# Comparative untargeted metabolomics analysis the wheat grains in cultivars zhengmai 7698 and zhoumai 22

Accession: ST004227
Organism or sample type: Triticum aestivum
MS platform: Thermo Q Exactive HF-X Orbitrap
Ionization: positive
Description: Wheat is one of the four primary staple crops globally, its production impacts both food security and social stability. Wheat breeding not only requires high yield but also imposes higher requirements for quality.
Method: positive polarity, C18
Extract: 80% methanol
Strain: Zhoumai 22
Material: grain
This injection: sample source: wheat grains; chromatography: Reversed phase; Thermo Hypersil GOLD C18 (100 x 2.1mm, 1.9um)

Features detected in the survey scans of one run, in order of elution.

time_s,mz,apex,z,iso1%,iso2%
339,301.107,9.3e6,1,18,-
339,197.079,8.0e6,-,-,-
339,355.118,7.9e6,-,-,-
339,667.236,7.7e6,1,37,-
339,245.115,7.3e6,-,-,-
339,309.167,6.8e6,-,-,-
339,219.066,6.3e6,-,-,-
339,353.137,5.6e6,-,-,-
339,325.107,5.4e6,-,-,-
339,649.189,5.2e6,-,-,-
339,123.081,4.9e6,-,-,-
339,341.157,4.5e6,-,-,-
339,395.132,4.3e6,-,-,-
339,131.049,4.0e6,-,-,-
340,391.259,2.0e7,1,25,-
340,395.110,2.0e7,1,22,-
340,559.359,1.3e7,1,31,-
340,373.248,1.3e7,1,24,-
340,343.136,9.9e6,-,-,-
340,581.341,9.5e6,1,30,-
340,637.226,8.9e6,1,33,-
340,417.284,8.3e6,-,-,-
340,1244.814,7.4e6,2,88,-
340,387.144,6.5e6,-,-,-
340,137.060,6.4e6,-,-,-
340,661.354,5.5e6,-,-,-
340,509.163,5.1e6,-,-,-
340,175.076,4.8e6,-,-,-
340,605.199,4.5e6,-,-,-
340,1244.563,4.3e6,2,140,-
340,607.216,3.9e6,-,-,-
340,411.200,2.6e7,1,20,-
340,645.359,2.2e7,1,36,-
340,441.152,1.6e7,1,24,-
340,429.173,1.4e7,1,18,-
340,647.326,1.1e7,1,33,-
340,1005.337,3.9e6,1,66,-
341,393.117,9.9e6,1,19,-
341,833.300,7.5e6,1,44,-
341,643.239,5.9e6,1,36,-
341,619.178,5.1e6,-,-,-
342,561.325,2.0e7,1,30,-
342,375.264,1.9e7,1,25,-
342,455.310,1.3e7,1,27,-
342,357.254,1.1e7,1,27,-
342,665.221,1.0e7,1,39,-
342,289.068,9.4e6,-,-,-
342,241.105,6.1e6,-,-,-
342,843.232,5.5e6,-,-,-
342,515.155,5.2e6,-,-,-
342,501.306,4.7e6,-,-,-
342,415.257,2.9e7,1,25,-
342,285.131,2.4e7,1,14,-
342,359.131,1.5e7,1,17,-
342,389.142,1.2e7,-,-,-
342,453.173,8.7e6,1,22,-
342,129.055,7.9e6,-,-,-
342,161.081,7.8e6,-,-,-
342,245.139,5.7e6,-,-,-
342,615.242,4.4e6,-,-,-
342,523.179,4.1e6,-,-,-
342,831.283,3.9e6,1,54,-
343,497.200,2.6e7,1,25,-
343,451.278,2.4e7,1,24,-
343,209.154,7.5e6,-,-,-
343,227.164,6.5e6,-,-,-
343,221.115,6.3e6,-,-,-
343,457.206,4.1e6,-,-,-
343,301.162,1.6e7,1,14,-
343,269.136,1.1e7,-,-,-
343,275.091,9.5e6,-,-,-
343,191.143,7.7e6,-,-,-
343,635.210,6.9e6,1,34,-
343,481.206,4.2e6,-,-,-
344,263.126,2.0e7,1,15,-
344,241.144,1.5e7,1,14,-
344,323.147,8.5e6,-,-,-
344,133.101,8.4e6,-,-,-
344,443.226,5.9e6,-,-,-
344,305.100,4.4e6,-,-,-
344,297.074,4.0e6,-,-,-
344,479.189,1.7e7,1,22,-
344,311.147,1.7e7,1,17,-
344,137.096,4.8e6,-,-,-
344,427.195,3.8e6,-,-,-
345,393.188,2.4e7,1,21,-
345,240.157,8.2e6,-,-,-
345,116.107,4.6e6,-,-,-
346,435.283,2.2e7,1,25,-
346,163.075,1.9e7,1,12,-
346,441.246,1.2e7,1,24,-
346,383.204,6.5e6,-,-,-
346,558.297,4.3e6,-,-,-
346,619.320,4.2e6,-,-,-
346,185.057,3.9e6,-,-,-
346,961.420,2.6e7,2,58,-
346,955.925,2.1e7,2,67,-
346,955.675,1.9e7,2,113,-
346,947.165,1.5e7,2,66,-
346,941.670,1.5e7,1,24,-
346,946.914,1.5e7,2,88,-
346,960.919,1.3e7,-,-,-
346,1273.563,1.2e7,3,183,-
346,941.419,1.1e7,2,102,-
346,955.424,1.1e7,-,-,-
346,1262.551,1.0e7,1,28,-
346,1262.885,1.0e7,1,19,-
346,1262.217,8.9e6,1,61,-
346,791.368,7.7e6,1,39,-
346,941.168,7.4e6,-,-,-
346,307.188,7.2e6,-,-,-
346,946.664,7.0e6,-,-,-
346,1280.890,6.3e6,3,193,-
346,966.915,5.5e6,2,71,-
346,218.212,5.3e6,-,-,-
346,307.152,5.3e6,-,-,-
346,573.288,4.7e6,-,-,-
346,195.063,4.7e6,-,-,-
346,383.111,4.7e6,-,-,-
346,427.231,3.8e6,-,-,-
347,961.170,2.2e7,2,96,-
347,273.167,9.7e6,-,-,-
347,233.115,9.6e6,-,-,-
347,942.170,7.9e6,-,-,-
347,1254.556,7.3e6,3,203,-
347,439.230,6.4e6,1,27,-
347,241.068,5.8e6,-,-,-
347,966.665,5.1e6,2,121,-
347,475.279,4.1e6,-,-,-
347,395.205,3.7e6,-,-,-
347,321.131,8.0e6,-,-,-
348,330.131,3.9e6,-,-,-
349,261.110,2.0e7,1,16,-
349,399.163,1.6e7,1,16,-
349,705.367,9.2e6,1,35,-
349,703.351,6.6e6,1,35,-
350,414.337,6.6e6,-,-,-
350,357.152,5.4e6,-,-,-
350,367.209,2.5e7,1,20,-
350,223.131,2.2e7,1,13,-
350,267.120,1.6e7,1,13,-
350,557.165,1.5e7,1,32,-
350,557.293,1.5e7,-,-,-
350,308.222,1.2e7,1,19,-
350,217.144,1.2e7,-,-,-
350,233.076,1.1e7,-,-,-
350,621.336,7.4e6,1,32,-
350,259.085,7.3e6,-,-,-
350,645.310,5.6e6,-,-,-
350,201.089,4.5e6,-,-,-
350,265.070,4.5e6,-,-,-
350,161.096,4.2e6,-,-,-
350,243.089,4.1e6,-,-,-
351,342.116,2.1e7,1,17,-
351,222.147,1.8e7,1,13,-
351,320.134,5.8e6,-,-,-
351,379.296,5.8e6,1,25,-
351,191.104,5.5e6,-,-,-
351,789.352,5.2e6,1,39,-
351,391.245,4.6e6,-,-,-
352,195.099,1.6e7,-,-,-
352,235.130,1.1e7,-,-,-
352,193.120,7.1e6,-,-,-
352,175.097,4.9e6,-,-,-
352,649.340,4.6e6,-,-,-
352,217.081,3.7e6,-,-,-
353,199.131,2.9e7,1,10,-
353,109.101,1.6e7,1,12,-
353,695.231,7.5e6,1,37,-
353,277.141,5.1e6,-,-,-
353,207.099,4.3e6,-,-,-
353,365.194,1.2e7,-,-,-
353,287.125,6.1e6,-,-,-
354,793.382,9.7e6,1,40,-
354,267.157,7.3e6,-,-,-
354,563.340,5.8e6,1,36,-
354,251.162,5.7e6,-,-,-
354,397.183,1.3e7,1,23,-
354,471.163,1.3e7,1,22,-
354,238.141,1.1e7,-,-,-
354,197.115,1.0e7,-,-,-
354,293.136,4.5e6,-,-,-
354,213.110,4.4e6,-,-,-
354,291.157,3.7e6,-,-,-
355,163.060,8.0e6,-,-,-
355,215.125,7.6e6,-,-,-
355,324.151,4.9e6,-,-,-
355,199.094,3.8e6,-,-,-
356,377.280,2.8e7,1,24,-
356,301.105,2.3e7,1,17,-
356,653.312,7.6e6,1,29,-
356,195.066,6.4e6,-,-,-
356,707.382,5.8e6,1,46,-
356,271.169,5.1e6,-,-,-
356,326.194,3.9e6,-,-,-
356,411.235,2.0e7,1,22,-
356,254.173,1.6e7,1,15,-
356,323.258,1.3e7,1,24,-
356,195.087,1.2e7,-,-,-
356,223.094,9.5e6,-,-,-
